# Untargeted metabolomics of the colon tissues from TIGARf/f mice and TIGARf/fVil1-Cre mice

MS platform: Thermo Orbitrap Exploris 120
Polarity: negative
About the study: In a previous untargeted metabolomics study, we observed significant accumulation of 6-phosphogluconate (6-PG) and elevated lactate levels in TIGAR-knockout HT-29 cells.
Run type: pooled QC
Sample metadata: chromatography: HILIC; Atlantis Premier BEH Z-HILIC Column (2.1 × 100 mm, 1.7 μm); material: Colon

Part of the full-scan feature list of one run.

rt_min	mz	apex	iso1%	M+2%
0.03	141.0170	1.8e6	-	-
0.06	85.0043	4.0e5	-	-
0.16	231.9435	5.3e5	-	-
0.17	85.0043	5.3e5	-	-
0.19	168.9894	2.6e6	-	-
0.22	85.0043	4.0e5	-	-
0.26	141.0170	1.8e6	-	-
0.29	85.0043	4.7e5	-	-
0.30	141.0170	1.7e6	-	-
0.31	85.0044	3.9e5	-	-
0.33	141.0170	2.0e6	-	-
0.33	116.9286	6.7e5	-	-
0.34	168.9894	3.3e6	-	-
0.34	723.1786	5.3e5	-	-
0.34	555.2856	3.7e6	36	-
0.34	205.1597	3.2e6	-	-
0.34	661.4391	2.8e6	51	-
0.34	443.2470	2.3e6	33	-
0.34	655.4214	2.0e6	52	-
0.34	534.2625	1.9e6	31	-
0.34	559.2635	1.7e6	22	-
0.34	407.2951	1.0e6	-	-
0.34	659.1660	9.8e5	-	-
0.34	666.0597	9.1e5	36	14
0.34	595.1537	8.9e5	-	-
0.34	581.0497	8.3e5	49	-
0.34	947.5719	8.2e5	-	-
0.34	969.5539	7.4e5	-	-
0.34	573.2079	5.8e5	-	-
0.34	118.3215	5.4e5	-	-
0.34	525.1112	5.4e5	-	-
0.34	387.1555	5.3e5	-	-
0.34	283.1103	4.9e5	-	-
0.34	750.1261	4.4e5	-	-
0.34	787.1907	4.1e5	-	-
0.35	437.2904	3.3e6	28	58
0.35	434.2656	2.9e6	-	-
0.35	166.0405	1.5e6	-	-
0.35	439.3058	1.5e6	-	-
0.35	92.0216	1.3e6	-	-
0.35	461.3632	1.3e6	-	-
0.35	301.0232	1.0e6	-	-
0.35	167.0377	9.5e5	-	-
0.35	461.2905	7.9e5	-	-
0.35	389.2902	7.3e5	-	-
0.35	445.3684	7.0e5	-	-
0.35	537.2620	6.9e5	-	-
0.35	417.3371	6.9e5	-	-
0.35	815.4866	5.8e5	-	-
0.35	433.0660	5.5e5	-	-
0.35	417.3218	5.2e5	-	-
0.35	300.0303	5.1e5	-	-
0.35	94.2823	4.5e5	-	-
0.35	676.1076	4.4e5	-	-
0.35	298.1296	4.3e5	-	-
0.35	458.2577	4.2e5	-	-
0.35	413.2902	2.0e6	33	-
0.35	415.3061	1.9e6	-	-
0.35	843.5169	1.8e6	-	-
0.35	314.0775	1.7e6	-	-
0.35	507.0306	1.4e6	46	-
0.35	93.0013	1.4e6	-	-
0.35	447.3474	1.3e6	-	-
0.35	793.5019	1.2e6	-	-
0.35	93.0189	9.2e5	-	-
0.35	151.0065	6.7e5	-	-
0.35	431.3526	5.9e5	-	-
0.36	447.0636	4.7e6	31	-
0.36	817.5026	4.3e6	46	-
0.36	267.1426	3.4e6	-	-
0.36	301.1661	3.1e6	-	-
0.36	374.0441	3.1e6	-	-
0.36	465.3042	3.0e6	-	-
0.36	841.5020	3.0e6	51	-
0.36	74.9908	2.9e6	-	-
0.36	819.5178	2.3e6	46	-
0.36	238.0370	2.2e6	-	-
0.36	413.2669	2.1e6	-	-
0.36	501.3582	2.1e6	35	-
0.36	311.2956	2.0e6	-	-
0.36	337.3113	1.8e6	-	-
0.36	459.2303	1.7e6	29	-
0.36	327.1459	1.5e6	-	-
0.36	513.3220	1.3e6	-	-
0.36	531.3691	1.3e6	-	-
0.36	477.3581	9.3e5	-	-
0.36	226.0072	9.2e5	-	-
0.36	390.2392	8.7e5	-	-
0.36	723.5931	6.1e5	-	-
0.36	355.2637	3.5e6	-	-
0.36	333.2709	3.3e6	-	-
0.36	357.0131	2.4e6	-	-
0.36	475.2616	2.3e6	-	-
0.36	250.1449	2.2e6	-	-
0.36	409.2357	1.9e6	-	-
0.36	680.5014	1.7e6	-	-
0.36	479.2835	1.7e6	-	-
0.36	208.0266	1.6e6	-	-
0.36	116.9286	1.5e6	-	-
0.36	462.2048	1.4e6	-	-
